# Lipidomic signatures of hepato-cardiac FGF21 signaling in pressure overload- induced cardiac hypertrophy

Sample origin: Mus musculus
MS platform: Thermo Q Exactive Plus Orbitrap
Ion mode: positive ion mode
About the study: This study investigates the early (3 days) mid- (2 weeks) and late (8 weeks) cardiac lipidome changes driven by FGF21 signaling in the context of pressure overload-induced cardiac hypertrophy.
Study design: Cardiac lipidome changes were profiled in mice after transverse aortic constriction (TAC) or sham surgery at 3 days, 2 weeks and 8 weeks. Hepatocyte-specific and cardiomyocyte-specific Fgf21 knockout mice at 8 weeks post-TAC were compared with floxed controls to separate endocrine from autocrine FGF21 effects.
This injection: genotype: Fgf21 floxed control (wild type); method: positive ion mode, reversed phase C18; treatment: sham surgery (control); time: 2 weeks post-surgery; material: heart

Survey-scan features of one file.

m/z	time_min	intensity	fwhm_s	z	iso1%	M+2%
852.6104	5.95	1.6e5	9	1	52	-
838.5366	5.95	1.6e5	5	1	54	-
885.4929	5.95	1.4e5	10	1	74	-
811.0286	5.95	1.1e5	8	-	-	-
899.6462	5.95	1.0e5	11	-	-	-
866.5212	5.95	8.9e4	10	-	-	-
801.5397	5.95	8.5e4	7	2	90	-
195.7634	5.95	8.1e4	8	-	-	-
198.1484	5.95	7.9e4	51	-	-	-
820.5238	5.97	4.4e5	13	1	60	-
742.5750	5.97	2.4e5	11	1	51	-
805.0497	5.97	2.1e5	7	-	-	-
872.5386	5.97	1.4e5	13	-	-	-
1202.3105	5.97	1.1e5	5	2	118	-
840.6211	5.98	1.9e6	16	1	48	15
714.5068	5.98	1.1e6	9	1	51	12
851.6335	5.98	3.9e5	8	1	43	15
426.3205	5.98	2.5e5	8	2	57	-
915.6777	5.98	1.4e5	14	1	63	-
616.4625	5.98	1.2e5	50	-	-	-
639.5348	5.98	8.9e4	8	-	-	-
394.3518	5.98	8.2e4	47	-	-	-
348.3251	5.98	7.6e4	52	-	-	-
826.6065	6.00	3.2e5	15	1	58	-
195.1223	6.00	1.7e5	6	-	-	-
572.4360	6.00	1.2e5	51	-	-	-
848.5765	6.00	8.0e4	9	-	-	-
708.4966	6.00	7.8e4	5	-	-	-
1024.6767	6.00	7.8e4	6	-	-	-
746.5122	6.02	1.6e6	8	-	-	-
768.4957	6.02	1.1e5	6	-	-	-
889.5286	6.02	1.1e5	13	1	67	-
554.4770	6.02	1.1e5	5	-	-	-
682.5407	6.02	7.7e4	27	-	-	-
850.5931	6.03	9.0e4	10	-	-	-
841.6075	6.03	8.0e4	10	-	-	-
171.1852	6.05	1.2e6	60	-	-	-
844.5831	6.05	5.2e5	17	1	57	-
788.5571	6.06	1.7e6	8	1	51	-
751.5833	6.06	1.6e6	7	1	48	13
376.2942	6.06	8.0e5	7	2	50	-
786.5033	6.06	5.7e5	8	1	52	-
836.5187	6.06	3.0e5	8	1	49	-
745.5850	6.06	1.4e5	10	1	49	-
360.2372	6.06	1.1e5	49	-	-	-
374.2528	6.06	1.0e5	31	-	-	-
474.2839	6.06	8.8e4	18	-	-	-
908.6155	6.10	1.9e5	9	1	52	-
760.4895	6.10	1.6e5	8	1	55	-
346.2215	6.10	1.3e5	30	-	-	-
911.6474	6.10	8.0e4	9	-	-	-
388.2109	6.10	7.8e4	30	-	-	-
186.0577	6.13	5.4e5	55	-	-	-
353.2916	6.13	3.9e5	7	2	38	-
195.1223	6.13	1.8e5	7	-	-	-
777.6124	6.13	1.2e5	9	1	40	-
176.1278	6.13	1.0e5	34	-	-	-
334.2214	6.13	8.5e4	37	-	-	-
286.3096	6.14	9.7e4	52	-	-	-
432.2794	6.14	9.0e4	51	-	-	-
302.1954	6.14	8.9e4	50	-	-	-
184.0720	6.16	7.6e5	21	-	-	-
814.6043	6.16	2.6e5	7	1	62	-
589.5183	6.16	2.2e5	9	-	-	-
960.7327	6.16	1.5e5	6	-	-	-
874.6407	6.16	1.4e5	6	-	-	-
318.1903	6.16	1.2e5	52	-	-	-
799.5075	6.16	1.1e5	8	-	-	-
332.2060	6.16	1.1e5	15	-	-	-
320.2059	6.16	9.1e4	23	-	-	-
904.5819	6.16	8.0e4	5	-	-	-
870.6020	6.16	7.9e4	8	-	-	-
601.5184	6.17	8.8e5	7	1	50	-
812.5186	6.17	7.0e5	8	-	-	-
851.5893	6.17	4.0e5	6	-	-	-
877.6411	6.17	2.4e5	5	1	52	-
649.5183	6.17	2.3e5	6	-	-	-
838.5708	6.17	2.2e5	6	-	-	-
339.2885	6.17	2.0e5	9	-	-	-
752.5433	6.17	1.8e5	4	-	-	-
802.6074	6.17	1.8e5	5	-	-	-
718.5828	6.17	1.5e5	5	-	-	-
460.2681	6.17	1.5e5	18	-	-	-
364.2320	6.17	1.4e5	15	-	-	-
167.1176	6.17	1.2e5	33	-	-	-
362.2164	6.17	1.2e5	18	-	-	-
502.3151	6.17	1.0e5	17	-	-	-
348.2371	6.17	1.0e5	31	-	-	-
392.2633	6.17	8.7e4	34	-	-	-
385.2726	6.20	1.9e6	7	1	34	-
766.5743	6.20	1.6e6	7	1	51	-
584.2973	6.20	1.4e6	7	1	35	-
740.5590	6.20	1.2e6	14	1	45	-
566.2869	6.20	1.1e6	8	-	-	-
762.5066	6.20	4.8e5	5	1	35	-
695.4842	6.20	4.0e5	10	2	74	-
893.6358	6.20	3.7e5	6	-	-	-
865.6046	6.20	3.4e5	6	-	-	-
714.5428	6.20	2.9e5	11	-	-	-
625.5189	6.20	2.0e5	6	-	-	-
